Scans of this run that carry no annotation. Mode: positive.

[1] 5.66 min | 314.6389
240.1110:1.00
249.1155:0.64
206.0784:0.42
257.0795:0.38
219.0853:0.22
149.0588:0.21
271.1087:0.20
258.0867:0.14
262.1040:0.13
215.0833:0.13
239.1005:0.12
259.0927:0.11
248.1008:0.10
187.0380:0.10
215.0336:0.08
188.0649:0.08
283.1158:0.08
199.0824:0.08
193.1023:0.07
259.1486:0.07
188.0423:0.07
230.0971:0.07

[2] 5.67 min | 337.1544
337.1543:1.00
323.1514:0.03
292.1022:0.02
240.1111:0.02
296.3463:0.02
270.0836:0.02
233.0601:0.01
216.1120:0.01
296.1102:0.01
322.3812:0.01
107.0901:0.01
235.0751:0.01
205.0850:0.01
335.1224:0.01
231.0677:0.01
256.0933:0.01
266.0064:0.01
310.8604:0.01
105.0340:0.01
249.0987:0.01
258.1017:0.01
294.0487:0.01

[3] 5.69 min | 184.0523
170.0403:1.00
179.0462:0.71
161.0381:0.63
159.9686:0.42
105.0328:0.37
182.0482:0.35
152.0314:0.28
172.9673:0.21
97.9672:0.18
133.9766:0.17
143.0000:0.15
175.1585:0.15
133.9938:0.15
128.0614:0.14
156.1220:0.13
178.0553:0.12
114.9676:0.11
142.9832:0.11
177.9562:0.11
169.0686:0.11
173.0476:0.10
95.0501:0.09

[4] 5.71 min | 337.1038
337.1071:1.00
277.9116:0.07
299.9016:0.07
179.0076:0.07
194.0482:0.06
293.8686:0.06
265.1357:0.06
280.0616:0.06
239.0889:0.06
159.0424:0.06
267.0809:0.06
292.1035:0.06
307.1036:0.06
315.1040:0.06
260.0647:0.06
316.0619:0.06
163.1525:0.05
233.0604:0.05
122.9818:0.05
205.1009:0.05
278.2159:0.05
293.0515:0.05

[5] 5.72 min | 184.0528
170.0409:1.00
179.0470:0.33
161.0350:0.26
157.0574:0.11
142.9859:0.09
173.0484:0.09
152.0501:0.09
117.9801:0.08
172.0378:0.08
84.9596:0.08
85.0995:0.08
167.1730:0.08
169.0843:0.08
143.0271:0.07
162.0038:0.07
168.0545:0.07
115.9802:0.07
180.0412:0.07
97.9919:0.07
105.0336:0.07
120.9820:0.07
118.9413:0.06

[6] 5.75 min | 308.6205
243.0956:1.00
234.0916:0.91
252.1036:0.41
305.0852:0.31
256.0867:0.21
274.0988:0.20
266.0679:0.16
275.0754:0.16
105.0332:0.15
255.1032:0.13
95.0496:0.12
207.1055:0.12
225.0825:0.12
229.0941:0.12
265.0911:0.11
195.0728:0.11
196.1111:0.10
240.0981:0.10
221.1004:0.10
177.0693:0.09
257.0800:0.09
253.0341:0.09

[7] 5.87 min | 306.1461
306.1498:1.00
259.0946:0.55
290.0820:0.53
281.0745:0.40
229.0463:0.38
302.0952:0.17
243.0611:0.16
180.0826:0.14
260.0964:0.13
185.0615:0.12
303.0527:0.12
261.0611:0.11
287.0509:0.11
217.0507:0.10
275.0566:0.10
246.9835:0.09
156.0321:0.09
175.0330:0.09
182.0953:0.09
290.7161:0.09
266.0695:0.08
291.0792:0.08

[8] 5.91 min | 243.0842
175.0386:1.00
227.0702:0.22
217.0847:0.18
201.0628:0.12
128.0676:0.10
147.0450:0.09
189.0551:0.09
232.0807:0.09
113.9638:0.08
199.0801:0.08
85.0629:0.08
145.0660:0.07
181.0644:0.07
131.0500:0.06
131.9704:0.06
228.0785:0.06
116.0043:0.06
171.0824:0.05
173.0627:0.05
176.0380:0.05
190.0547:0.05
115.9580:0.05

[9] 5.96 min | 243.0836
175.0387:1.00
227.0674:0.82
189.0563:0.75
187.0336:0.50
207.0849:0.46
232.0210:0.40
171.0803:0.33
231.7684:0.32
107.0868:0.31
212.0948:0.30
228.0772:0.27
171.0404:0.25
203.0818:0.25
211.0657:0.25
235.0170:0.25
190.0504:0.23
215.0717:0.22
150.0425:0.21
85.0642:0.20
97.9915:0.20
113.9623:0.20
176.9769:0.20

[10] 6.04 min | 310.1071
310.1073:1.00
257.0642:0.18
256.0586:0.16
275.0738:0.11
292.0894:0.10
266.0697:0.09
269.0682:0.09
280.0592:0.09
281.0661:0.07
229.0918:0.06
303.0561:0.06
297.0891:0.05
227.0616:0.05
279.0648:0.05
293.1081:0.05
296.0852:0.05
249.0650:0.04
262.0495:0.04
275.0029:0.04
294.1149:0.04
242.0616:0.04
289.0872:0.04

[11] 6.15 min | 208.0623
185.0463:1.00
176.0420:0.84
208.0638:0.35
167.0342:0.17
194.0504:0.14
199.0769:0.08
184.0309:0.07
129.0699:0.06
144.0009:0.06
158.0287:0.06
167.0731:0.05
200.0406:0.05
175.0459:0.05
166.0320:0.05
184.9651:0.04
171.0396:0.04
176.1787:0.04

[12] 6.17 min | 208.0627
176.0411:1.00
185.0466:0.60
167.0374:0.30
194.0536:0.18
199.0522:0.17
125.9843:0.12
206.0338:0.12
171.0384:0.12
162.0128:0.10
84.9630:0.09
167.0777:0.09
147.0773:0.08
176.2093:0.08
141.0683:0.07
147.0191:0.07
188.0494:0.07
174.0378:0.07
179.0304:0.07
186.0964:0.07
128.9454:0.07
143.9881:0.07
176.1845:0.07

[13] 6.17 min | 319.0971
305.0874:1.00
296.0827:0.78
281.0792:0.66
287.0756:0.40
259.0967:0.30
299.0884:0.30
317.1206:0.23
260.1025:0.13
278.0722:0.10
306.0821:0.08
248.9383:0.06
280.9952:0.06
176.0396:0.05
226.0635:0.05
288.0746:0.05
302.0774:0.05
199.0231:0.05
243.0402:0.05
260.9101:0.05
285.1230:0.05
85.0616:0.05
217.0504:0.05

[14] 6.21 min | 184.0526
170.0426:1.00
161.0358:0.87
113.9640:0.21
173.0513:0.19
182.0519:0.19
129.0692:0.15
159.9709:0.15
164.0404:0.13
141.9551:0.12
133.0385:0.11
151.9938:0.11
172.9566:0.11
174.9730:0.10
105.0302:0.09
138.9552:0.09
143.0284:0.09
139.0509:0.08
179.0460:0.08
167.0364:0.07
131.9695:0.07
172.0805:0.07
155.9789:0.07

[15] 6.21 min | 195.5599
170.0429:1.00
161.0361:0.72
193.0567:0.32
179.0473:0.28
174.9709:0.19
182.0524:0.18
155.0861:0.12
184.0513:0.10
147.0431:0.09
152.0307:0.09
172.0413:0.07
146.0088:0.07
131.0082:0.06
91.9629:0.05
181.0049:0.05
121.1047:0.05
149.0463:0.05
175.0375:0.05
142.0274:0.05
155.0637:0.05
171.9624:0.05
172.9792:0.05

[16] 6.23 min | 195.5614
170.0418:1.00
161.0354:0.66
179.0471:0.45
193.0573:0.42
173.0464:0.27
182.0517:0.22
141.0712:0.18
152.0289:0.16
174.9733:0.12
143.0235:0.11
191.0583:0.10
183.1724:0.09
181.0107:0.08
163.1658:0.07
162.0404:0.07
128.0686:0.07
171.0462:0.07
180.0765:0.07
151.0502:0.07
184.0539:0.07
177.0312:0.06
153.0289:0.06

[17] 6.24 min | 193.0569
170.0426:1.00
179.0467:0.49
161.0368:0.47
152.0309:0.20
143.0922:0.16
133.0391:0.12
185.0474:0.12
191.0674:0.11
172.9749:0.11
190.0682:0.10
135.1220:0.09
156.0456:0.09
135.0454:0.08
141.0509:0.08
144.0553:0.08
168.1395:0.08
169.9590:0.08
193.0605:0.08
143.0262:0.08
133.0835:0.07
155.0882:0.05

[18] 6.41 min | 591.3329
196.1122:1.00
591.3325:0.82
266.1549:0.59
181.0873:0.49
284.1642:0.23
238.1599:0.23
134.0592:0.20
224.1089:0.19
144.0824:0.17
197.1158:0.15
248.1425:0.12
308.1752:0.11
182.0939:0.10
267.1568:0.09
285.1705:0.06
164.0676:0.06
337.1064:0.05
168.0816:0.04

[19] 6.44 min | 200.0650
177.0495:1.00
200.0638:0.42
185.0425:0.32
155.0855:0.23
176.0429:0.21
176.9795:0.20
182.0760:0.18
89.9618:0.17
183.0778:0.16
184.0884:0.16
171.0830:0.14
146.9991:0.12
157.9630:0.12
166.0753:0.11
186.0550:0.11
77.9812:0.11
165.0756:0.10
175.9667:0.10
195.0522:0.10
132.9823:0.09
180.0542:0.09
91.0505:0.08

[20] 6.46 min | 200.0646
186.0535:1.00
177.0479:0.88
200.0656:0.57
176.0119:0.41
158.9657:0.20
185.0492:0.18
176.9771:0.17
166.0912:0.16
168.0249:0.16
157.0592:0.14
189.0550:0.13
193.0687:0.12
158.0060:0.11
159.0422:0.11
124.9941:0.11
155.0828:0.11
160.8597:0.11
176.0438:0.11
187.7887:0.10
107.9719:0.10
168.0572:0.10
187.0333:0.09

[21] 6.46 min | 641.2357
399.1409:1.00
297.0727:0.27
315.0823:0.20
400.1439:0.17
233.0793:0.07
298.0796:0.04

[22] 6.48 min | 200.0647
177.0486:1.00
176.9752:0.38
194.9940:0.34
159.0357:0.24
183.0776:0.24
200.0629:0.24
158.0023:0.23
125.0022:0.18
193.0642:0.16
158.9722:0.16
197.0630:0.16
177.1594:0.15
196.0532:0.15
153.0247:0.14
184.9899:0.13
139.0367:0.13
145.0642:0.12
168.2092:0.12
174.0348:0.11
148.0330:0.10
141.0215:0.10
167.0826:0.10

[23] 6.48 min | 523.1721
281.0765:1.00
299.0909:0.40
265.0841:0.29
282.0823:0.19
259.0859:0.07
266.0842:0.06
283.0891:0.06
280.1305:0.06
267.0934:0.05
229.0810:0.05
508.0024:0.05
507.4889:0.05
243.1017:0.04
282.1453:0.04
300.0916:0.04
498.4923:0.04
446.0178:0.04

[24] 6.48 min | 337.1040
337.1048:1.00
170.1225:0.16
85.0635:0.14
169.1185:0.10
171.1369:0.06
316.0745:0.06
138.9479:0.05
335.1904:0.05
190.0904:0.05
310.0748:0.05
333.0620:0.05
203.0736:0.04
312.1363:0.04
275.0711:0.04
303.0471:0.04
334.0733:0.04
281.0695:0.04
287.0461:0.04
145.0655:0.04
158.0612:0.04
288.9082:0.04
231.0872:0.03

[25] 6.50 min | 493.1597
251.0699:1.00
265.0817:0.81
184.0711:0.78
267.1004:0.34
269.0706:0.34
265.0544:0.25
252.0702:0.24
246.0844:0.23
283.0891:0.22
266.0652:0.21
266.0843:0.21
395.1273:0.19
173.0880:0.18
268.1050:0.18
446.6924:0.16
368.8933:0.15
204.9516:0.14
389.8992:0.14
95.0113:0.13
360.8703:0.13
212.1131:0.13
251.1326:0.13

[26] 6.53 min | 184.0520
170.0423:1.00
161.0350:0.60
182.0494:0.43
159.9692:0.32
179.0440:0.27
84.9601:0.26
162.0350:0.21
141.9590:0.20
164.0433:0.19
133.0446:0.19
161.0725:0.17
162.0068:0.17
158.9818:0.17
161.1977:0.14
178.0383:0.14
169.0536:0.13
184.0506:0.13
138.0352:0.12
174.9764:0.12
142.0450:0.11
131.9745:0.11
134.0184:0.10

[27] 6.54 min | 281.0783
281.0806:1.00
279.1405:0.27
277.0877:0.18
238.1597:0.16
146.0942:0.15
217.1630:0.15
155.0846:0.14
262.2369:0.14
229.0846:0.13
278.9223:0.13
235.0270:0.12
269.0978:0.12
257.7672:0.12
128.0631:0.11
214.0632:0.11
270.9331:0.10
97.0655:0.10
135.0718:0.09
159.0455:0.09
196.1100:0.09
232.0950:0.09
261.0424:0.09

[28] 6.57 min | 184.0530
170.0429:1.00
179.0455:0.67
172.9624:0.64
128.0624:0.60
113.9665:0.53
161.0398:0.49
159.9692:0.47
160.9688:0.46
169.0375:0.46
134.0168:0.40
141.9553:0.37
160.0549:0.33
159.0333:0.29
137.0575:0.24
139.1168:0.23
171.0466:0.23
142.0860:0.19

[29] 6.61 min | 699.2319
376.1154:1.00
346.1044:0.64
354.1331:0.28
377.1164:0.22
324.1225:0.21
347.1111:0.11
355.1355:0.07

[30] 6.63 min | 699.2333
376.1168:1.00
346.1055:0.76
324.1250:0.42
377.1177:0.16
347.1065:0.13
354.1326:0.12
325.1238:0.05
624.1900:0.04
394.1247:0.04
671.1628:0.04

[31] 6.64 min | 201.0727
178.0567:1.00
187.0623:0.90
201.0707:0.47
169.0477:0.24
176.9722:0.18
192.0750:0.16
190.0685:0.15
194.9878:0.11
141.0204:0.10
160.0462:0.10
188.0671:0.09
157.0674:0.09
171.0460:0.08
140.0271:0.08
199.0711:0.08
128.0632:0.07
145.0991:0.07
189.0623:0.07
154.0473:0.07
108.0530:0.07
158.0386:0.07
199.0386:0.07

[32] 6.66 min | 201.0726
178.0577:1.00
187.0612:0.83
201.0713:0.30
169.0511:0.20
192.0713:0.19
176.9787:0.08
114.9716:0.07
178.0128:0.07
189.0567:0.06
160.9643:0.06
147.0562:0.05
171.0452:0.05
146.9611:0.05
151.0408:0.05
189.7839:0.05
190.0672:0.04
141.0367:0.04
158.9692:0.04
177.8040:0.04
199.0699:0.04
178.1691:0.04

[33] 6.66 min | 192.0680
178.0565:1.00
187.0627:0.69
190.0622:0.30
169.0469:0.13
160.0483:0.13
175.0404:0.09
147.0932:0.09
152.8274:0.09
192.0680:0.09
142.8749:0.06
158.0321:0.06
169.2210:0.06
148.0440:0.05
159.0379:0.05
178.1041:0.05
171.0483:0.05
180.0503:0.05
173.0973:0.05
178.1975:0.05
115.0570:0.05
154.0301:0.05
163.0492:0.05

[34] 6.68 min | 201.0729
178.0573:1.00
201.0718:0.44
187.0630:0.41
169.0515:0.21
149.0355:0.17
194.9910:0.14
173.0489:0.08
168.0482:0.07
128.0610:0.07
145.0959:0.07
191.0612:0.06
109.1023:0.06
151.0415:0.06
177.9889:0.06
160.0480:0.06
192.0615:0.06
184.9739:0.05
142.0802:0.05
176.9723:0.05
161.0624:0.05
178.0243:0.04
179.0537:0.04

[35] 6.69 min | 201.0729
178.0562:1.00
201.0761:0.65
187.0594:0.40
192.0724:0.22
169.0533:0.20
176.9746:0.19
128.9504:0.14
158.9732:0.13
180.8206:0.11
145.0560:0.11
178.1730:0.10
178.2074:0.10
181.2325:0.10
177.9787:0.09
189.0544:0.09
198.1134:0.09
141.0230:0.08
185.1654:0.08
169.1039:0.08
88.0773:0.07
189.0761:0.07
114.9712:0.07

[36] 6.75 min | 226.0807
175.0393:1.00
203.0650:0.95
190.0626:0.59
213.0591:0.59
171.0437:0.54
214.0598:0.52
187.0368:0.47
212.0694:0.44
187.0817:0.40
226.0813:0.35
158.0692:0.29
184.9695:0.29
224.0734:0.27
215.0764:0.24
143.9872:0.23
176.0615:0.23
157.0692:0.22
194.0566:0.21
147.0432:0.20
163.0022:0.19
170.1180:0.19
173.0640:0.19

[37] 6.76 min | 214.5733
203.0647:1.00
212.0711:0.96
213.0558:0.32
179.0458:0.16
193.0569:0.16
184.0457:0.15
85.0670:0.11
175.0305:0.10
181.1096:0.08
140.0308:0.07
146.0337:0.07
198.0785:0.07
182.0441:0.07
191.0345:0.06
204.1500:0.06
102.9691:0.06
127.0512:0.06
143.9957:0.06
193.1013:0.06
211.0753:0.06
161.0358:0.06
162.0084:0.06

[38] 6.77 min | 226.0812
203.0655:1.00
212.0692:0.69
213.0579:0.55
215.0768:0.41
214.0636:0.35
175.0425:0.30
221.0755:0.27
147.0445:0.23
131.0460:0.21
188.0459:0.19
159.0451:0.19
224.0737:0.18
169.0591:0.18
111.9832:0.17
187.0356:0.15
115.0520:0.12
158.0724:0.12
176.0358:0.12
182.0746:0.11
194.1026:0.11
182.0303:0.10
223.1197:0.10

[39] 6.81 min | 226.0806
175.0397:1.00
203.0651:0.59
187.0394:0.42
213.0533:0.41
131.0470:0.39
224.0782:0.37
214.0601:0.33
211.0727:0.32
175.0099:0.26
147.0413:0.23
212.0727:0.23
185.0581:0.22
183.0790:0.21
158.0706:0.18
117.0673:0.17
128.0470:0.17
152.0563:0.17
223.0665:0.17
129.9933:0.16
169.0526:0.15
176.0423:0.15
201.0535:0.15

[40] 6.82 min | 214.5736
212.0685:1.00
203.0638:0.91
193.0552:0.61
194.0648:0.29
184.0436:0.20
125.9872:0.16
167.9491:0.16
205.7696:0.13
175.0402:0.12
167.0231:0.12
169.0476:0.12
170.0472:0.12
155.0872:0.10
195.1558:0.10
212.9628:0.10
211.0644:0.10
152.0178:0.09
193.0990:0.09
158.0999:0.09
181.0576:0.09
190.0991:0.09
115.0528:0.09

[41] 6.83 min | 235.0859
212.0756:1.00
203.0622:0.42
221.0810:0.41
115.9960:0.26
201.0797:0.26
203.1265:0.26
182.0396:0.23
226.0733:0.22
163.0956:0.20
188.0105:0.20
156.0515:0.19
159.0654:0.19
184.0374:0.19
194.0635:0.19
212.9579:0.19
161.0381:0.16
223.9033:0.16
99.9853:0.16
235.0875:0.14
149.0117:0.12
192.9374:0.11
226.1932:0.09

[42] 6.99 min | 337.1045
337.1050:1.00
335.1247:0.11
263.1378:0.09
305.9832:0.09
277.0699:0.08
323.9741:0.06
301.1600:0.06
149.1292:0.05
201.8626:0.05
189.0401:0.05
310.9023:0.05
130.0354:0.05
279.1438:0.04
297.0555:0.04
208.0181:0.04
335.0769:0.04
183.0871:0.04
252.0714:0.04
293.0659:0.04
312.8928:0.04
335.2158:0.04
177.0394:0.03

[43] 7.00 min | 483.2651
200.1067:1.00
244.0589:0.16
158.0596:0.14
272.0529:0.13
268.1695:0.12
201.1095:0.11
259.0952:0.09
466.2770:0.08
252.0639:0.06
274.0707:0.05
483.2664:0.05
284.1615:0.05
308.1212:0.05
273.0901:0.05
361.1478:0.05
198.1283:0.04
396.1990:0.04
182.0997:0.04

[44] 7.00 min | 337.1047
337.1064:1.00
335.1242:0.31
292.9097:0.12
294.9169:0.12
315.0980:0.10
109.0960:0.09
172.0437:0.08
214.8884:0.08
323.2224:0.08
278.8826:0.08
330.9166:0.08
187.1526:0.07
218.0831:0.07
242.9677:0.07
309.6858:0.07
335.2237:0.07
227.9006:0.07
228.1026:0.07
248.1416:0.07
293.2108:0.07
117.9973:0.06
187.0401:0.06

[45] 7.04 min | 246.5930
189.0546:1.00
131.0455:0.31
245.0768:0.25
196.0475:0.21
214.0557:0.19
203.0630:0.15
235.0837:0.15
187.0357:0.13
141.0701:0.12
175.0322:0.12
204.0681:0.11
137.9037:0.11
184.0418:0.11
190.0524:0.11
227.9619:0.10
143.0836:0.10
185.0241:0.10
239.0668:0.10
161.0578:0.09
185.0418:0.09
193.0349:0.09
214.0252:0.09

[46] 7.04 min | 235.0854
175.0336:1.00
203.0625:0.74
184.0376:0.55
212.0694:0.30
235.0863:0.29
193.0453:0.16
211.0734:0.13
221.0724:0.13
161.0346:0.09
148.0508:0.07
217.0875:0.07
128.0623:0.06
166.0264:0.06
143.0488:0.05
154.0093:0.05
175.2047:0.05
211.9608:0.05
217.2649:0.05
206.1054:0.05
212.2653:0.04
226.0765:0.04
185.0557:0.04

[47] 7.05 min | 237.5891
175.0325:1.00
184.0390:0.76
203.0637:0.58
235.0854:0.50
212.0696:0.34
194.0590:0.21
215.0735:0.17
155.0853:0.13
224.0764:0.11
221.0780:0.10
226.0789:0.10
211.0733:0.09
193.0493:0.08
166.0352:0.08
236.0855:0.07
204.0636:0.07
161.0335:0.07
168.0573:0.06
174.9541:0.06
183.0817:0.06
206.0689:0.06
152.0352:0.06

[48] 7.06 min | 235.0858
175.0335:1.00
235.0833:0.69
203.0650:0.50
184.0380:0.31
155.0860:0.18
166.0273:0.16
212.0715:0.16
226.0832:0.15
170.0400:0.13
224.0779:0.13
194.0597:0.11
215.0706:0.07
228.2911:0.07
138.0082:0.06
229.9454:0.06
144.0075:0.05
197.0546:0.05
134.0316:0.05
225.0538:0.05
166.0764:0.05
211.0699:0.05
221.0775:0.05

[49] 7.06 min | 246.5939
189.0541:1.00
234.0614:0.50
184.0398:0.49
187.0402:0.41
193.0442:0.29
203.0709:0.27
224.0747:0.27
175.0357:0.23
212.1415:0.23
241.0491:0.22
245.0755:0.20
213.1157:0.18
134.0190:0.17
212.0723:0.17
213.0410:0.17
206.0656:0.16
159.0358:0.16
202.2003:0.16
142.0711:0.15
205.0381:0.15
177.0578:0.14
207.0291:0.14

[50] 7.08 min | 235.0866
175.0350:1.00
184.0391:0.65
203.0654:0.56
235.0868:0.34
212.0655:0.30
166.0298:0.17
226.0792:0.13
221.0761:0.11
170.0399:0.11
194.0589:0.10
161.0350:0.09
185.0618:0.08
215.0729:0.08
165.0645:0.07
230.9477:0.07
193.0474:0.06
128.0635:0.06
135.0510:0.06
213.0675:0.05
183.0853:0.05
147.0403:0.05
157.0163:0.05

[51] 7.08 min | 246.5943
189.0520:1.00
235.0862:0.56
203.0696:0.46
131.0467:0.36
234.0701:0.31
187.0351:0.30
190.0621:0.27
215.0674:0.25
229.0854:0.25
236.0740:0.20
82.0363:0.20
186.1149:0.19
224.0473:0.19
190.0111:0.18
202.0456:0.18
174.0170:0.17
149.0995:0.16
213.0506:0.16
222.8922:0.16
244.0890:0.16
134.0675:0.16
176.0461:0.16

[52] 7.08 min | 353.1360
134.0599:1.00
152.0700:0.19
317.1080:0.17
205.0902:0.16
218.1171:0.14
280.0692:0.14
257.0774:0.13
174.1256:0.13
161.0997:0.11
289.0771:0.11
329.1154:0.10
349.0716:0.10
308.0951:0.10
320.1049:0.09
132.0587:0.09
258.0816:0.08
152.0399:0.08
350.1506:0.07
150.0557:0.07
331.0412:0.07
284.0679:0.07
294.0617:0.07

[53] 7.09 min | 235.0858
235.0848:1.00
203.0651:0.80
184.0390:0.61
175.0320:0.61
99.9860:0.29
211.9481:0.23
224.0772:0.23
203.2570:0.21
212.0693:0.20
185.9365:0.18
203.0445:0.15
206.9847:0.15
195.0212:0.15
214.0632:0.15
221.0741:0.15
140.9877:0.15
184.1183:0.15
227.2451:0.15
85.0154:0.14
217.0546:0.14
81.0666:0.14
121.0274:0.13

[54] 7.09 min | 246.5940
189.0522:1.00
190.0602:0.38
234.0685:0.34
175.0396:0.32
244.0699:0.29
229.0865:0.25
188.1183:0.21
183.0225:0.20
184.0355:0.20
225.0663:0.19
88.9682:0.19
106.9980:0.18
171.0676:0.17
175.0632:0.17
202.0530:0.17
203.0655:0.16
224.0701:0.16
169.0665:0.16
169.1019:0.15
187.0359:0.15
191.0307:0.15
144.0581:0.14

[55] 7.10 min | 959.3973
335.1261:1.00
647.2616:0.54
336.1334:0.42
648.2646:0.41
353.1375:0.22
739.1438:0.22
227.9080:0.19
595.9401:0.18
895.8812:0.18
793.2586:0.17
887.0651:0.17
445.8355:0.16
664.6454:0.16
698.9669:0.16
342.0797:0.15
336.1041:0.14
678.7699:0.14
691.3212:0.14
886.6485:0.14
715.3418:0.13
201.0633:0.13
349.2269:0.13

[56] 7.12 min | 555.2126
555.2123:1.00
272.0558:0.59
244.0625:0.31
274.0706:0.22
273.0587:0.13
266.1510:0.12
229.0865:0.10
338.1074:0.10
275.0767:0.08
354.0975:0.08
313.1439:0.07
537.1978:0.06
553.2383:0.06
351.1931:0.06
324.1055:0.06
553.3510:0.06
208.1144:0.05
245.0593:0.05
517.5219:0.05
213.0535:0.05
248.1615:0.05
311.1315:0.04

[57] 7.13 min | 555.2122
272.0542:1.00
555.2095:0.74
244.0586:0.28
266.1527:0.20
274.0703:0.16
273.0557:0.11
275.0797:0.09
537.2072:0.06
272.0205:0.06
481.1884:0.06
181.0883:0.06
538.1954:0.05
553.3603:0.05
206.0998:0.04
483.1988:0.04
323.0637:0.04
267.1622:0.04

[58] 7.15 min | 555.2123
272.0554:1.00
555.2130:0.91
273.0584:0.34
274.0703:0.28
244.0642:0.23
553.3527:0.14
196.1084:0.10
275.0716:0.09
538.2051:0.09
266.1462:0.08
553.2336:0.08
267.1584:0.07
493.3301:0.07
338.0983:0.06
245.0636:0.06
196.0856:0.05
268.1711:0.05
245.1109:0.05
427.8332:0.04
456.3356:0.04

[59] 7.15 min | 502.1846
502.1849:1.00
258.0757:0.80
286.0735:0.48
243.0550:0.11
244.0589:0.10
287.0814:0.10
500.1630:0.09
270.0745:0.09
214.0454:0.09
229.0892:0.07
259.0745:0.07
288.0751:0.07
189.0593:0.06
230.0818:0.06
272.1291:0.05
225.7776:0.05
485.1804:0.05
484.1641:0.05
243.1042:0.05
399.1135:0.05
202.0888:0.04
271.0798:0.04

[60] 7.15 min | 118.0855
118.0860:1.00
76.9264:0.10

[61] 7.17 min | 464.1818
464.1837:1.00
265.0835:0.53
266.0846:0.14
223.0866:0.05
213.0511:0.05
450.2361:0.04
265.0295:0.04
200.1067:0.04
268.8844:0.04
323.0514:0.04
324.0634:0.04
447.7672:0.04
455.8224:0.04
462.6734:0.04
398.8017:0.03
211.1531:0.03
310.9217:0.03
320.0041:0.03
261.1470:0.03
389.8589:0.03
192.9971:0.03
269.3032:0.03

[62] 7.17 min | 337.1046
337.1029:1.00
306.1096:0.21
229.0883:0.19
283.0832:0.18
266.0808:0.14
309.0922:0.14
150.0559:0.13
223.0681:0.13
335.1212:0.13
191.0782:0.12
282.0734:0.12
254.0814:0.11
323.1181:0.11
307.0975:0.11
292.0944:0.11
325.0939:0.11
295.8962:0.09
312.9392:0.09
265.0796:0.09
239.1473:0.09
252.0576:0.09
315.0702:0.09

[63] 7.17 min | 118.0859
118.0849:1.00
118.0570:0.10
118.1210:0.08

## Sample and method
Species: Citrus sinensis
Instrument: maXis 4G
Preparation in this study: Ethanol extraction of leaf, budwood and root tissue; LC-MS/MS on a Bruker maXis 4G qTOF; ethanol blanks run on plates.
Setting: orchard grove
Disease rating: 3
Strain: Valencia scion
Genotype: rootstock Swingle
Extract: ethanol
Material: Roots
Project: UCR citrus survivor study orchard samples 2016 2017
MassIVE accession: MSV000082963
